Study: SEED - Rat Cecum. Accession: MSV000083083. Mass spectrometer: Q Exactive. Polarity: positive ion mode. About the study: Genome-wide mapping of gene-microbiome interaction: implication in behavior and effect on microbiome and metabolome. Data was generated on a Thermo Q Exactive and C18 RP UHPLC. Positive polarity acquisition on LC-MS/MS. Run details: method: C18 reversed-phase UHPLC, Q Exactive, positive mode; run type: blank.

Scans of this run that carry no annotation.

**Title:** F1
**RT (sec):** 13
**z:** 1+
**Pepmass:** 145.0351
# m/z;интенсивность [%]
78.997;3
84.960;22
97.008;8
102.970;3
103.956;2
121.966;19
122.019;100

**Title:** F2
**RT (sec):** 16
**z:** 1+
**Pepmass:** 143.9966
# m/z;интенсивность [%]
83.930;3
84.960;100
97.007;11
102.013;3
102.948;4
102.970;17
120.023;43
120.965;3
120.981;3
121.967;8
122.019;51
125.964;3

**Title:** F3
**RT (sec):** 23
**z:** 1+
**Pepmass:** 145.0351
# m/z;интенсивность [%]
84.960;17
97.008;7
102.970;2
104.009;4
121.966;12
122.019;100

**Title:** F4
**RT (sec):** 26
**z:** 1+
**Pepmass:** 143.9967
# m/z;интенсивность [%]
78.997;5
84.960;100
97.008;14
102.013;5
102.970;13
120.023;44
120.981;6
121.966;4
122.019;51

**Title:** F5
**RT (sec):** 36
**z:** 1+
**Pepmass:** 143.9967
# m/z;интенсивность [%]
78.997;6
84.960;100
97.008;14
102.013;3
102.970;13
120.023;43
120.981;6
121.966;8
122.019;43

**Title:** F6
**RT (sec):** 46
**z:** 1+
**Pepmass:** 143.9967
# m/z;интенсивность [%]
56.965;2
78.997;2
84.960;100
97.007;16
102.013;3
102.970;19
120.023;46
120.981;6
121.966;3
122.019;52

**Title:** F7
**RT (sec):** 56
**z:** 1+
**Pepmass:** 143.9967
# m/z;интенсивность [%]
78.997;3
84.960;100
97.008;12
102.013;6
102.970;15
120.024;40
120.981;6
121.966;2
122.019;45

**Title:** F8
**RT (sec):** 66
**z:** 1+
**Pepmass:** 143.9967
# m/z;интенсивность [%]
78.998;5
84.960;100
97.008;12
102.013;3
102.970;16
120.023;41
120.981;5
121.967;6
122.019;49

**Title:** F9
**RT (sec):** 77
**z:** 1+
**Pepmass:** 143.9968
# m/z;интенсивность [%]
78.997;5
84.960;100
97.007;15
102.013;6
102.948;2
102.970;15
120.023;39
120.981;5
121.966;5
122.019;45

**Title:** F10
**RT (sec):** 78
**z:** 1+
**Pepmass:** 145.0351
# m/z;интенсивность [%]
84.960;21
97.007;6
102.970;2
121.966;12
122.019;100

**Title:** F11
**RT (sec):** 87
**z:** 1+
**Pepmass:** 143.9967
# m/z;интенсивность [%]
60.987;2
78.997;3
84.960;100
97.008;12
102.013;2
102.970;11
120.023;44
120.981;2
121.966;7
122.019;42

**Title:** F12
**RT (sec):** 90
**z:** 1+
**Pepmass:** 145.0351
# m/z;интенсивность [%]
78.998;2
84.960;18
97.008;11
102.970;4
121.966;8
122.019;100

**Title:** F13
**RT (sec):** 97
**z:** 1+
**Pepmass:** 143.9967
# m/z;интенсивность [%]
84.960;100
97.008;14
102.013;3
102.970;15
120.023;46
120.980;2
121.966;6
122.019;41

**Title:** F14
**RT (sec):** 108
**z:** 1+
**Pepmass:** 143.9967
# m/z;интенсивность [%]
78.997;2
84.960;100
97.008;24
102.013;3
102.970;17
104.009;3
120.023;57
120.981;3
121.966;15
122.019;56

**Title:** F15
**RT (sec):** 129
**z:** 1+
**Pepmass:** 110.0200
# m/z;интенсивность [%]
72.937;5
77.999;13
87.004;100
88.004;2
90.947;3
96.009;8

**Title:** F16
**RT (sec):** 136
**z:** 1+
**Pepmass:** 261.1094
# m/z;интенсивность [%]
56.079;8
94.885;9
261.109;100

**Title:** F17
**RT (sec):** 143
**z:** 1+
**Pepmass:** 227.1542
# m/z;интенсивность [%]
90.977;6
147.948;5
163.208;5
227.154;100

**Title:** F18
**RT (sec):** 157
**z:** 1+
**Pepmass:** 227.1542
# m/z;интенсивность [%]
57.070;4
84.951;3
156.048;3
158.971;3
199.839;3
213.954;4
227.154;100

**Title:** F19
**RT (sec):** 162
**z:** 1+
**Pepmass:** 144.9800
# m/z;интенсивность [%]
62.929;20
103.956;15
121.966;100
144.982;4

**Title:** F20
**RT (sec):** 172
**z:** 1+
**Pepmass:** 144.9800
# m/z;интенсивность [%]
62.929;19
103.956;15
121.966;100
144.982;4

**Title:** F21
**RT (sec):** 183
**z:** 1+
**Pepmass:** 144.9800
# m/z;интенсивность [%]
62.929;18
103.956;12
121.966;100
144.982;3

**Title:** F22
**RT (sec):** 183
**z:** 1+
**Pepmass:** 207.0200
# m/z;интенсивность [%]
74.003;3
115.964;100
133.975;32
165.114;4
165.992;5
184.002;14

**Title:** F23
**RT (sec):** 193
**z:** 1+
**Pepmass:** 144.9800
# m/z;интенсивность [%]
62.929;20
103.956;13
121.966;100
144.982;3

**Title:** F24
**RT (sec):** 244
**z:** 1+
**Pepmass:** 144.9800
# m/z;интенсивность [%]
62.929;20
103.955;16
121.966;100
144.982;3

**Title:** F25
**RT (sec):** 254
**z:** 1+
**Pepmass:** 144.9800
# m/z;интенсивность [%]
62.929;17
103.955;13
120.965;2
121.966;100
144.982;3

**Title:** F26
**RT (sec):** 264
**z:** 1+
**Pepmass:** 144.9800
# m/z;интенсивность [%]
62.929;20
103.955;12
121.966;100
144.983;5

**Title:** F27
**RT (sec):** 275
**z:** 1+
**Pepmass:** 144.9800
# m/z;интенсивность [%]
62.929;22
103.956;15
120.965;2
121.966;100

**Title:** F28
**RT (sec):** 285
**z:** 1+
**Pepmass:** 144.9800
# m/z;интенсивность [%]
62.929;20
103.955;15
120.965;5
121.966;100
144.982;2

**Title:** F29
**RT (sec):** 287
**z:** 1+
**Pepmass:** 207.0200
# m/z;интенсивность [%]
115.964;100
116.972;3
133.974;24
165.991;4
184.002;12
195.172;2

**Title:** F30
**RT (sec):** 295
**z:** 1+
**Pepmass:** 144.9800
# m/z;интенсивность [%]
62.929;21
103.956;13
120.965;3
121.966;100
144.982;3

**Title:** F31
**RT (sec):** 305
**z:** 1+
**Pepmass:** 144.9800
# m/z;интенсивность [%]
62.929;21
103.956;14
120.965;2
121.966;100
144.983;3

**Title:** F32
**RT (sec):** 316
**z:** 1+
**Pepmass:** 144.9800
# m/z;интенсивность [%]
62.929;17
103.956;13
121.966;100
144.982;4

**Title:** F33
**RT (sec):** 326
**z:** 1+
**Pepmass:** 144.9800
# m/z;интенсивность [%]
62.929;20
103.955;15
120.964;3
121.966;100
144.982;3

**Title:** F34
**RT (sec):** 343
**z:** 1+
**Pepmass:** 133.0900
# m/z;интенсивность [%]
89.002;24
89.060;100
98.007;6
107.921;4
110.060;5

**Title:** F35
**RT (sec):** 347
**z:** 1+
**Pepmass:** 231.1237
# m/z;интенсивность [%]
61.978;3
107.060;6
124.087;7
147.092;4
148.087;40
149.071;11
149.083;17
150.066;31
161.108;3
172.087;18
173.071;4
173.109;4
186.103;6
188.118;6
189.115;26
190.097;15
190.112;8
190.134;4
191.093;6
214.097;10
231.126;100

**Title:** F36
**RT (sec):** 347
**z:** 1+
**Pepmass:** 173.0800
# m/z;интенсивность [%]
90.903;8
108.914;1
117.058;1
117.970;1
118.967;1
131.082;1
131.930;8
132.055;1
132.081;3
145.076;1
146.072;3
147.090;1
149.071;1
149.940;21
173.080;100

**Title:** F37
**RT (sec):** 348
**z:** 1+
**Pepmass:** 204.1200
# m/z;интенсивность [%]
72.937;7
83.060;2
90.947;3
112.967;5
113.964;100
121.076;2
122.071;4
131.974;35
154.990;10
162.102;5
163.086;2
163.098;4
187.098;7

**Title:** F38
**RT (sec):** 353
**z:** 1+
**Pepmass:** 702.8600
# m/z;интенсивность [%]
90.977;58
98.963;4
115.009;4
128.841;3
144.848;4
158.964;54
226.951;100
362.929;8
617.981;4

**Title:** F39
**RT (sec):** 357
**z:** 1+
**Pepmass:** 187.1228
# m/z;интенсивность [%]
63.928;1
74.097;1
88.021;3
122.964;19
145.980;5
154.954;2
172.099;1
177.970;1
187.123;100

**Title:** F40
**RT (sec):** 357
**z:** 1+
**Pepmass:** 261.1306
# m/z;интенсивность [%]
54.006;5
202.159;20
204.173;6
261.131;100

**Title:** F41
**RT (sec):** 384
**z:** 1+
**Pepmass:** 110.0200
# m/z;интенсивность [%]
72.937;4
77.999;12
87.004;100
90.948;3
96.009;7

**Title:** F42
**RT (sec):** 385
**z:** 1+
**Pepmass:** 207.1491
# m/z;интенсивность [%]
84.960;100
102.970;15
115.964;19
125.987;12
143.997;25
148.112;13
149.060;3
180.800;2
207.149;46

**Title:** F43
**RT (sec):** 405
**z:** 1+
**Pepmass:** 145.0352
# m/z;интенсивность [%]
62.929;3
84.960;10
97.008;7
104.009;4
121.966;15
122.019;100

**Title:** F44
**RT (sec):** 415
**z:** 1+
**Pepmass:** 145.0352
# m/z;интенсивность [%]
62.929;2
84.960;16
97.008;8
102.970;4
121.966;11
122.019;100
126.955;2

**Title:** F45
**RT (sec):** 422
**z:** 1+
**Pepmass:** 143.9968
# m/z;интенсивность [%]
78.998;2
83.930;5
84.960;100
97.008;12
102.013;3
102.948;3
102.970;17
119.951;2
120.024;38
120.981;5
121.966;8
122.019;51

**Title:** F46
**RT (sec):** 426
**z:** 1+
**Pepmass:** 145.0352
# m/z;интенсивность [%]
84.960;19
97.008;7
104.008;6
121.966;12
122.019;100

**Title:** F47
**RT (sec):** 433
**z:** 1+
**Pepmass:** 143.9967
# m/z;интенсивность [%]
62.930;2
78.997;2
84.960;100
97.008;12
102.013;3
102.948;3
102.970;15
120.024;35
120.981;3
121.966;6
122.019;56

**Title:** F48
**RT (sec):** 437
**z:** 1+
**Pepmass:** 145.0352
# m/z;интенсивность [%]
84.960;22
97.008;10
102.971;3
104.009;5
121.966;14
122.019;100

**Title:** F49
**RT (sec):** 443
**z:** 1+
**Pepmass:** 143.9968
# m/z;интенсивность [%]
78.997;5
84.960;100
97.007;15
102.013;3
102.948;3
102.970;18
120.023;40
120.981;3
121.966;7
122.019;59

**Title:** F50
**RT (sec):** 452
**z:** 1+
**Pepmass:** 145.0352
# m/z;интенсивность [%]
84.960;18
97.007;8
102.970;4
104.009;2
121.966;11
122.019;100

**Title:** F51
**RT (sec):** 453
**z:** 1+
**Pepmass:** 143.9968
# m/z;интенсивность [%]
78.997;2
83.930;2
84.960;100
97.007;15
102.013;5
102.970;17
104.009;2
120.024;42
120.965;2
120.981;5
121.966;8
122.019;54
126.956;2
